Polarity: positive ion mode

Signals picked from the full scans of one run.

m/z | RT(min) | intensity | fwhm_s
100.507 | 4.74 | 9.1e0 | 4
158.966 | 4.76 | 1.1e2 | 26
478.129 | 4.76 | 1.6e1 | 3
130.972 | 4.77 | 6.1e1 | 22
558.084 | 4.77 | 1.4e1 | 3
557.206 | 4.77 | 1.2e1 | 5
128.958 | 4.78 | 5.5e1 | 11
154.994 | 4.79 | 1.9e1 | 5
375.014 | 4.83 | 7.0e1 | 3
417.167 | 4.83 | 2.3e1 | 3
933.288 | 4.83 | 1.3e1 | 4
854.138 | 4.84 | 9.4e1 | 4
855.152 | 4.85 | 8.8e1 | 3
833.212 | 4.85 | 4.8e1 | 4
944.128 | 4.85 | 2.4e1 | 3
1293.355 | 4.85 | 6.2e1 | 3
1624.284 | 4.85 | 5.9e1 | 3
834.128 | 4.86 | 1.9e1 | 4
1571.399 | 4.87 | 1.0e2 | 4
1594.316 | 4.87 | 8.3e1 | 5
786.203 | 4.87 | 2.7e1 | 3
800.592 | 4.87 | 2.0e1 | 6
834.236 | 4.87 | 1.6e1 | 5
769.453 | 4.88 | 2.0e1 | 4
1542.411 | 4.89 | 7.7e1 | 3
797.674 | 4.89 | 6.0e1 | 2
624.292 | 4.89 | 5.0e1 | 4
114.076 | 4.89 | 9.7e0 | 8
649.094 | 4.90 | 4.3e1 | 4
852.295 | 4.94 | 2.0e1 | 3
112.024 | 4.94 | 1.6e1 | 4
207.067 | 4.95 | 6.9e1 | 4
251.190 | 4.96 | 1.3e1 | 3
128.954 | 4.96 | 6.0e1 | 10
139.992 | 4.96 | 1.3e1 | 3
130.972 | 4.97 | 5.1e1 | 5
355.122 | 4.98 | 8.1e1 | 5
177.066 | 4.98 | 1.7e1 | 4
694.204 | 4.98 | 1.0e1 | 4
594.265 | 5.00 | 1.1e2 | 5
